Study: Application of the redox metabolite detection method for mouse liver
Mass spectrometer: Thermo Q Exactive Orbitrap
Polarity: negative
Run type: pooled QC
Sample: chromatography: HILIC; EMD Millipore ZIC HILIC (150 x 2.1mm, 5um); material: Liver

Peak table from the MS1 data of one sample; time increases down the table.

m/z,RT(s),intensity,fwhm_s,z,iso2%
255.033,475,1.5e5,13,3,-
333.070,475,1.4e5,12,-,-
381.544,475,3.3e4,11,-,-
234.697,477,5.9e4,15,-,-
325.041,477,1.0e5,13,-,-
94.977,477,7.4e4,5,-,-
146.083,477,7.0e4,15,-,-
248.700,477,6.8e4,12,-,-
279.037,477,6.0e4,12,-,-
166.041,477,3.7e4,45,-,-
94.993,477,3.4e4,38,-,-
321.045,478,1.5e5,18,-,-
808.124,478,3.7e5,15,1,10
344.036,478,9.7e4,11,-,-
315.024,478,8.0e4,12,-,-
830.104,478,5.2e4,12,-,-
341.019,478,5.1e4,12,-,-
92.928,478,5.0e4,23,-,-
296.135,478,4.1e4,9,-,-
414.541,478,3.0e4,9,-,-
96.970,480,3.1e5,14,-,-
132.868,480,2.2e5,20,-,-
135.024,480,2.0e5,9,-,-
197.808,480,1.9e5,20,-,-
195.811,480,1.5e5,21,-,-
426.938,480,1.0e5,4,-,-
199.805,480,8.6e4,21,-,-
196.075,480,7.3e4,12,-,-
255.366,480,3.8e4,11,-,-
149.010,480,3.7e4,9,-,-
363.038,480,3.2e4,3,-,-
136.892,480,2.8e4,6,-,-
308.068,481,1.1e5,13,-,-
364.992,481,8.5e4,5,-,-
249.043,481,4.4e4,6,-,-
260.993,481,3.5e4,3,-,-
75.009,481,2.4e5,20,-,-
384.119,481,1.4e5,17,1,-
134.865,481,1.3e5,32,-,-
98.967,481,1.3e5,12,-,-
259.985,481,9.3e4,5,-,-
185.969,481,5.0e4,15,-,-
127.077,481,4.6e4,221,-,-
125.900,481,3.7e4,12,-,-
93.019,481,3.7e4,9,-,-
192.989,483,2.8e5,17,-,-
173.093,483,9.0e4,14,-,-
294.053,483,5.0e4,14,1,-
298.943,484,4.5e4,6,-,-
313.024,484,2.3e5,12,-,-
245.114,484,1.5e5,14,-,-
323.060,484,9.6e4,13,-,-
199.983,484,8.4e4,45,-,-
194.986,484,8.0e4,18,-,-
281.058,484,7.3e4,14,-,-
279.070,484,6.5e4,5,-,-
287.039,484,5.1e4,12,-,-
351.008,484,4.5e4,11,-,-
94.925,484,4.0e4,18,-,-
403.063,484,3.8e4,9,-,-
441.074,484,3.5e4,9,-,-
279.039,484,3.3e4,3,-,-
320.998,486,8.4e4,17,-,-
426.938,486,3.8e5,3,1,-
335.043,486,3.3e5,5,-,-
364.992,486,3.3e5,3,-,-
229.987,486,2.6e5,3,-,-
260.993,486,2.1e5,2,-,-
416.948,486,1.7e5,3,-,-
350.976,486,1.5e5,3,-,-
338.973,486,1.2e5,16,-,-
275.013,486,1.2e5,3,-,-
157.012,486,1.2e5,23,-,-
106.996,486,1.0e5,18,-,-
110.991,486,1.0e5,5,-,-
276.988,486,9.8e4,2,-,-
271.067,486,9.0e4,8,-,-
277.944,486,8.6e4,2,-,-
122.991,486,7.9e4,5,-,-
136.863,486,6.4e4,32,-,-
238.008,486,6.3e4,15,-,-
303.975,486,6.2e4,3,-,-
363.038,486,4.6e4,5,-,-
220.147,486,4.1e4,20,-,-
152.035,486,4.0e4,35,-,-
385.111,486,3.7e4,14,-,-
249.042,486,3.4e4,2,-,-
123.999,486,3.3e4,14,-,-
96.009,486,3.1e4,9,-,-
125.061,486,3.0e4,15,-,-
396.934,486,3.0e4,5,-,-
496.992,486,2.9e4,6,-,-
309.916,486,2.8e4,9,-,-
239.004,487,1.9e5,17,-,-
102.056,487,1.0e5,32,-,-
309.047,487,8.9e4,22,-,-
121.041,487,5.8e4,171,-,-
316.982,487,5.1e4,5,-,-
214.971,487,4.7e4,18,-,-
323.043,487,3.7e4,12,-,-
